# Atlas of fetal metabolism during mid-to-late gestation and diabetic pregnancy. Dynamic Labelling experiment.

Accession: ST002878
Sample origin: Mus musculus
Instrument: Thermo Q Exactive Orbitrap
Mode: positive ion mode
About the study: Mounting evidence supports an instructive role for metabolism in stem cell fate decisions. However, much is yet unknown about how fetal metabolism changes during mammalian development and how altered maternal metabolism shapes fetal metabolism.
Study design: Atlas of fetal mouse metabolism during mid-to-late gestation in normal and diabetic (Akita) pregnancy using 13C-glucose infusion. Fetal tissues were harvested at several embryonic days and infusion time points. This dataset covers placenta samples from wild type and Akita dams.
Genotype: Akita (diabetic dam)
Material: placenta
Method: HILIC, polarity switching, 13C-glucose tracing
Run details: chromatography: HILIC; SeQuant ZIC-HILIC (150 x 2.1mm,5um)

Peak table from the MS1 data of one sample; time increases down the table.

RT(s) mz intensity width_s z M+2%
1153 313.9820 5.6e3 393 - -
1153 393.9044 2.7e3 46 - -
1153 573.8185 2.7e3 13 - -
1153 209.1534 2.3e3 16 - -
1153 138.9630 2.2e3 23 - -
1157 102.0131 7.7e4 46 - -
1157 658.7862 4.0e3 30 - -
1157 73.0652 3.6e3 132 - -
1157 194.1364 3.0e3 39 - -
1157 537.1632 2.5e3 23 - -
1157 212.1184 2.5e3 23 - -
1160 312.9431 7.4e3 260 - -
1160 212.0741 5.1e3 182 - -
1160 176.0913 3.6e3 95 - -
1160 259.9634 3.5e3 135 - -
1160 388.2525 2.6e3 33 - -
1163 311.9436 4.3e4 363 - -
1163 450.0086 5.2e3 326 - -
1163 215.0155 4.4e3 251 - -
1163 477.8706 3.1e3 72 - -
1163 151.0749 3.0e3 33 - -
1166 257.9666 3.0e4 399 - -
1166 377.9326 3.6e3 33 - -
1166 410.0163 3.4e3 125 - -
1166 191.1634 2.7e3 16 - -
1166 367.9098 2.6e3 46 - -
1170 274.9307 3.7e3 413 - -
1170 532.8313 3.0e3 46 - -
1173 297.9590 2.2e4 459 - -
1173 315.0784 9.2e3 112 - -
1173 204.1223 4.5e3 66 - -
1173 203.0520 4.5e3 532 - -
1173 317.9328 4.1e3 327 - -
1173 148.0600 4.1e3 470 - -
1173 471.8813 3.1e3 39 - -
1173 179.1060 2.8e3 29 - -
1173 138.9628 2.4e3 26 - -
1173 174.1118 2.2e3 23 - -
1176 293.9331 1.7e4 363 - -
1176 453.8697 1.1e4 260 - -
1176 212.0775 9.0e3 69 - -
1176 280.9824 7.9e3 416 - -
1176 150.1121 5.3e3 893 - -
1176 161.0496 4.6e3 395 - -
1176 394.8751 4.1e3 369 - -
1176 188.1751 3.4e3 86 - -
1176 112.1157 3.4e3 53 - -
1176 227.2000 2.6e3 39 - -
1180 199.0956 3.2e3 30 - -
1180 275.9769 2.5e3 23 - -
1183 180.0022 1.3e4 263 - -
1183 313.9405 5.2e3 253 - -
1183 431.8890 4.8e3 260 - -
1183 412.8860 2.6e3 13 - -
1186 198.0004 7.5e4 425 - -
1186 212.0806 1.8e4 105 - -
1186 676.7969 3.3e3 56 - -
1190 212.0837 4.3e4 171 - -
1190 494.8472 1.2e4 316 - -
1190 338.9066 1.2e4 346 - -
1190 225.1225 4.7e3 549 - -
1190 216.0944 3.5e3 62 - -
1190 367.9099 3.4e3 23 - -
1190 332.1839 3.4e3 99 - -
1190 209.1534 3.2e3 36 - -
1190 256.2623 3.0e3 36 - -
1193 98.0714 3.2e3 52 - -
1193 347.9644 3.1e3 39 - -
1193 517.8623 2.5e3 33 - -
1196 274.9930 1.9e4 379 - -
1196 256.9827 1.8e4 379 - -
1196 234.9507 7.7e3 309 - -
1196 258.9660 4.1e3 171 - -
1196 294.9172 3.7e3 174 - -
1196 177.1270 3.4e3 62 - -
1196 472.8652 3.1e3 85 - -
1196 354.2088 2.9e3 46 - -
1196 101.0791 2.8e3 39 - -
1199 454.8544 6.0e3 233 - -
1199 171.1006 4.7e3 165 - -
1199 356.8900 3.9e3 102 - -
1199 132.1016 3.3e3 197 - -
1199 162.0700 3.2e3 49 - -
1199 313.9324 3.2e3 115 - -
1199 573.8181 3.1e3 30 - -
1199 223.0954 2.7e3 43 - -
1203 329.9540 4.1e3 339 - -
1203 212.0712 3.3e3 33 - -
1203 194.1363 2.2e3 33 - -
1206 145.0184 5.3e4 195 - -
1206 556.8516 6.0e3 449 - -
1206 368.8936 4.3e3 359 - -
1206 151.0749 3.0e3 39 - -
1209 212.0605 4.7e3 132 - -
1212 212.0861 4.2e4 174 - -
1212 144.0425 1.4e4 399 - -
1212 346.9805 6.3e3 233 - -
1212 445.1179 4.3e3 562 - -
1212 105.0699 3.4e3 26 - -
1212 314.1778 3.1e3 69 - -
1212 468.8525 3.0e3 49 - -
1212 120.0555 2.8e3 20 - -
1212 279.0998 2.2e3 29 - -
1216 394.8885 5.1e3 289 - -
1216 388.2523 3.0e3 20 - -
1216 449.8992 2.9e3 29 - -
1216 218.9357 2.9e3 23 - -
1219 169.1331 3.6e3 319 - -
1219 83.0858 3.5e3 145 - -
1219 112.1154 3.3e3 29 - -
1219 238.1789 3.1e3 36 - -
1219 213.1228 2.7e3 29 - -
1219 99.0806 2.6e3 52 - -
1222 200.1276 3.3e3 174 - -
1222 152.0701 3.2e3 112 - -
1222 463.1447 3.0e3 33 - -
1226 690.7938 8.1e3 379 - -
1226 476.8357 4.4e3 266 - -
1226 175.9971 3.3e3 102 - -
1226 172.1690 3.1e3 20 - -
1226 687.9226 2.9e3 33 - -
1226 317.9411 2.8e3 46 - -
1226 284.9193 2.7e3 33 - -
1229 223.9794 4.9e3 389 - -
1229 340.9141 3.6e3 76 - -
1229 85.0651 3.1e3 49 - -
1229 103.0867 2.5e3 46 - -
1232 199.9966 5.7e3 326 - -
1232 232.1170 2.3e3 26 - -
1235 354.2086 3.2e3 20 - -
1239 220.9241 3.7e3 30 - -
1239 234.0640 3.7e3 20 - -
1239 206.0663 3.6e3 365 - -
1239 197.1165 3.1e3 118 - -
1239 89.1076 2.8e3 53 - -
1239 446.1658 2.7e3 73 - -
1239 138.0910 2.7e3 33 - -
1239 235.0740 2.4e3 62 - -
1242 227.2000 3.3e3 53 - -
1242 187.0960 3.1e3 69 - -
1242 240.9424 2.8e3 49 - -
1242 300.9089 2.2e3 20 - -
1245 418.8912 4.5e3 346 - -
1245 316.1868 2.9e3 26 - -
1245 169.0966 2.9e3 33 - -
1245 255.2305 2.4e3 62 - -
1245 174.1118 2.3e3 23 - -
1249 445.1630 1.6e4 200 - -
1249 400.8814 9.7e3 489 - -
1249 585.9883 4.7e3 379 - -
1249 212.1181 4.3e3 56 - -
1249 290.9168 4.2e3 217 - -
1249 238.9341 2.9e3 30 - -
1252 554.8131 9.7e3 353 - -
1252 360.9010 5.4e3 207 - -
1252 276.9400 5.2e3 362 - -
1252 143.0699 4.3e3 349 - -
1252 198.9957 4.0e3 138 - -
1252 393.9043 3.0e3 118 - -
1252 213.1227 3.0e3 23 - -
1252 97.0078 2.9e3 26 - -
1252 388.2522 2.8e3 20 - -
1252 198.0158 2.7e3 26 - -
1255 195.1376 3.5e3 148 - -
1255 573.8182 2.7e3 33 - -
1259 219.1736 1.5e4 731 - -
1259 234.0885 5.8e3 217 - -
1259 314.1780 4.1e3 29 - -
1259 171.1200 3.5e3 56 - -
1259 133.0856 3.2e3 30 - -
1262 212.0710 4.7e3 154 - -
1262 171.1013 4.4e3 56 - -
1262 183.1376 3.9e3 114 - -
1262 656.2489 3.5e3 62 - -
1265 121.0187 3.5e4 148 - -
1265 375.9021 1.0e4 475 - -
1265 100.0394 6.4e3 562 - -
1265 220.1812 5.8e3 319 - -
1265 594.8057 3.0e3 79 - -
1265 144.0362 2.8e3 62 - -
1265 201.1116 2.7e3 23 - -
1268 138.0546 6.4e3 568 - -
1268 180.1012 3.8e3 88 - -
1268 206.0888 3.7e3 174 - -
1268 774.7735 3.5e3 63 - -
1268 353.9324 3.4e3 33 - -
1268 259.9635 2.9e3 43 - -
1268 199.0956 2.9e3 43 - -
1272 185.1168 4.3e3 385 - -
1272 472.8655 3.2e3 39 - -
1275 215.0936 2.5e4 385 - -
1275 252.0479 1.1e4 482 - -
1275 188.0239 9.4e3 216 - -
1275 212.0625 5.5e3 36 - -
1275 379.8984 3.6e3 85 - -
1275 128.0816 3.3e3 230 - -
1278 196.0799 1.4e4 340 - -
1278 256.9327 1.4e4 349 - -
1278 112.0757 7.7e3 121 - -
1278 294.9300 6.5e3 108 - -
1278 222.9950 6.2e3 266 - -
1278 538.8370 5.6e3 339 - -
1278 215.1019 5.5e3 279 - -
1278 278.9402 5.2e3 299 - -
1278 198.9998 5.2e3 399 - -
1278 141.1018 4.2e3 167 - -
1278 73.0652 3.5e3 114 - -
1278 194.1364 3.1e3 23 - -
1278 295.9300 2.8e3 49 - -
1281 251.9772 1.1e4 336 - -
1281 569.9538 4.3e3 217 - -
1281 663.9644 3.6e3 108 - -
1281 687.9225 3.4e3 20 - -
1281 170.0807 3.1e3 46 - -
1281 199.1323 2.4e3 20 - -
1285 95.0397 4.2e3 233 - -
1285 240.1698 3.8e3 131 - -
1285 172.1689 3.1e3 49 - -
1285 110.1045 3.0e3 36 - -
1285 477.8702 2.8e3 26 - -
1288 300.9216 8.1e3 319 - -
1288 195.9821 5.1e3 187 - -
1288 316.9115 4.0e3 247 - -
1288 209.0593 3.4e3 170 - -
1288 140.0814 3.0e3 82 - -
1288 168.1014 2.9e3 52 - -
1288 352.9699 2.7e3 26 - -
1292 174.0004 7.7e4 342 - -
1292 163.0289 3.9e4 299 - -
1292 179.9898 2.1e4 409 - -
1292 250.9932 1.2e4 263 - -
1292 277.9564 9.5e3 283 - -
1292 165.0082 7.4e3 197 - -
1292 212.0594 5.2e3 65 - -
1292 141.0654 4.7e3 339 - -
1292 354.9171 3.7e3 69 - -
1292 274.9583 3.3e3 23 - -
1292 159.0647 3.1e3 46 - -
1292 279.1000 2.5e3 46 - -
1292 168.0650 2.2e3 20 - -
1295 261.1200 3.1e4 369 - -
1295 120.1018 2.4e4 180 - -
1295 234.9668 7.9e3 253 - -
1295 312.8986 6.1e3 336 - -
1295 186.0450 5.1e3 246 - -
1295 226.1065 4.5e3 525 - -
1295 471.8811 3.6e3 75 - -
1295 140.0130 3.4e3 85 - -
1295 188.1279 3.3e3 23 - -
1295 315.9277 3.2e3 43 - -
1295 179.1061 3.0e3 36 - -
1295 676.7984 2.6e3 30 - -
1295 367.9100 2.3e3 23 - -
1298 102.0550 3.5e4 17 - -
1298 152.0701 3.5e3 98 - -
1301 216.9528 6.6e3 263 - -
1301 277.0938 6.4e3 247 - -
1301 120.0555 3.6e3 78 - -
1301 317.9412 3.3e3 88 - -
1305 212.1080 1.9e4 223 - -
1305 260.9421 6.6e3 181 - -
1305 98.0714 3.7e3 65 - -
1305 294.9172 3.6e3 33 - -
1305 222.9624 3.1e3 197 - -
1308 139.0290 1.6e4 233 - -
1308 545.9965 6.8e3 329 - -
1308 439.8391 3.9e3 190 - -
1308 356.8903 3.7e3 62 - -
1308 687.9219 3.5e3 33 - -
1308 223.1681 2.7e3 39 - -
1308 146.9798 2.7e3 59 - -
1311 156.9739 8.3e3 316 - -
1311 810.7375 6.0e3 276 - -
1311 498.8462 4.1e3 280 - -
1311 83.0858 4.0e3 49 - -
1311 213.1837 3.3e3 59 - -
1311 220.9241 3.0e3 59 - -
1311 184.0963 2.6e3 36 - -
1311 213.1476 2.6e3 29 - -
1314 374.9018 6.7e4 502 - -
1314 212.0841 5.3e4 213 - -
1314 199.9798 1.0e4 279 - -
1314 172.0962 1.0e4 522 - -
1314 122.0026 8.6e3 233 - -
1314 254.0625 5.6e3 299 - -
1314 217.0057 5.6e3 180 - -
1314 612.8158 5.5e3 339 - -
1314 262.1233 4.9e3 102 - -
1314 228.1224 4.7e3 55 - -
1314 126.0545 4.7e3 342 - -
1314 137.0245 3.8e3 465 - -
1314 275.9224 3.7e3 200 - -
1314 111.0917 3.1e3 108 - -
1314 194.1364 3.1e3 59 - -
1314 373.9434 3.0e3 39 - -
1314 235.0744 2.7e3 26 - -
1314 279.0999 2.3e3 29 - -
1318 233.9668 7.7e4 346 - -
1318 274.9430 6.5e4 412 - -
1318 145.0184 6.0e4 154 - -
1318 197.0164 5.9e4 362 - -
1318 351.9360 3.4e4 389 1 8
1318 155.9898 2.8e4 319 - -
1318 96.0238 2.0e4 279 - -
1318 156.9863 1.1e4 253 - -
1318 162.0448 1.1e4 207 - -
1318 334.9094 1.0e4 392 - -
1318 275.9425 7.6e3 349 - -
1318 572.8244 6.4e3 349 - -
1318 262.1425 3.9e3 118 - -
1318 213.1097 3.6e3 124 - -
1318 542.8129 3.6e3 42 - -
1318 137.0593 3.3e3 72 - -
1318 198.1232 2.9e3 26 - -
1321 212.1028 4.4e4 200 - -
1321 212.1140 6.6e3 33 - -
1321 143.0811 5.9e3 422 - -
1321 153.1018 4.1e3 408 - -
1321 278.9019 3.5e3 23 - -
1321 132.1016 3.5e3 68 - -
1321 314.1779 3.0e3 65 - -
1321 463.1446 2.7e3 36 - -
1321 149.0957 2.6e3 49 - -
1321 234.1841 2.5e3 46 - -
1324 78.0134 1.1e4 256 - -
1324 423.1810 7.8e3 138 - -
1324 175.0000 5.0e3 190 - -
1324 195.1376 3.3e3 52 - -
1324 344.2264 3.2e3 296 - -
1324 213.1226 3.1e3 36 - -
1324 223.0954 3.0e3 42 - -
1324 299.9555 2.8e3 43 - -
1324 452.3192 2.5e3 33 - -
1327 212.1050 4.9e4 339 1 -
1327 212.1110 1.1e4 187 - -
1327 251.0535 9.7e3 482 - -
1327 212.1269 6.7e3 46 - -
1327 184.0632 3.8e3 75 - -
1327 264.1582 3.6e3 266 - -
1327 253.1787 2.9e3 30 - -
1327 151.0749 2.8e3 68 - -
1327 138.0910 2.8e3 58 - -
1331 121.0187 4.1e4 95 - -
1331 273.9590 2.2e4 379 - -
1331 401.2458 4.2e3 519 - -
1331 160.9664 3.9e3 207 - -
1331 216.0944 3.5e3 29 - -
1331 209.1280 3.3e3 88 - -
1331 138.9630 3.1e3 62 - -
1334 240.1414 1.9e4 515 - -
1334 174.9844 1.2e4 312 - -
1334 157.0855 6.0e3 339 - -
1334 124.0966 4.5e3 697 - -
1334 173.0164 4.4e3 276 - -
1334 227.2000 3.1e3 26 - -
1334 187.0961 2.6e3 62 - -
1337 416.8703 8.8e3 306 - -
1337 156.0022 6.5e3 230 - -
1337 72.0448 5.7e3 276 - -
1337 244.9444 4.5e3 395 - -
1337 121.0267 4.4e3 376 - -
1337 108.0444 4.0e3 124 - -
1337 153.0654 3.7e3 223 - -
1337 774.7742 3.4e3 16 - -
1337 83.0859 3.4e3 32 - -
1337 97.0078 3.3e3 52 - -
1340 360.8627 1.1e4 190 - -
1340 460.8209 7.4e3 68 - -
1340 278.9270 7.2e3 164 - -
1340 178.9683 6.2e3 216 - -
1340 242.1571 6.2e3 372 - -
1340 534.8387 3.1e3 17 - -
1340 656.2487 3.0e3 26 - -
1340 204.1223 2.8e3 29 - -
1340 217.9902 2.7e3 23 - -
1344 196.9664 2.8e4 362 - -
1344 219.9822 1.6e4 359 - -
1344 422.8628 1.1e4 154 - -
1344 200.9498 7.6e3 134 - -
1344 338.8936 7.2e3 184 - -
1344 297.9245 6.2e3 213 - -
1344 278.9142 5.4e3 419 - -
1344 101.0711 4.9e3 319 - -
1344 332.1840 3.8e3 85 - -
1344 85.0400 3.3e3 36 - -
1347 296.9249 6.0e4 352 - -
1347 136.0212 3.7e4 131 - -
1347 378.8734 1.5e4 418 1 -
1347 382.8439 4.5e3 26 - -
1347 298.9217 4.4e3 366 - -
1347 544.8035 3.8e3 16 - -
1347 340.9143 3.8e3 39 - -
1347 256.2625 2.5e3 16 - -
1350 362.8964 1.4e4 42 - -
1350 444.8453 6.9e3 46 - -
1350 466.8259 6.3e3 23 - -
1350 212.1160 4.6e3 62 - -
1353 300.8962 1.5e4 39 - -
1353 142.0052 1.2e4 111 - -
1353 400.8551 1.1e4 36 - -
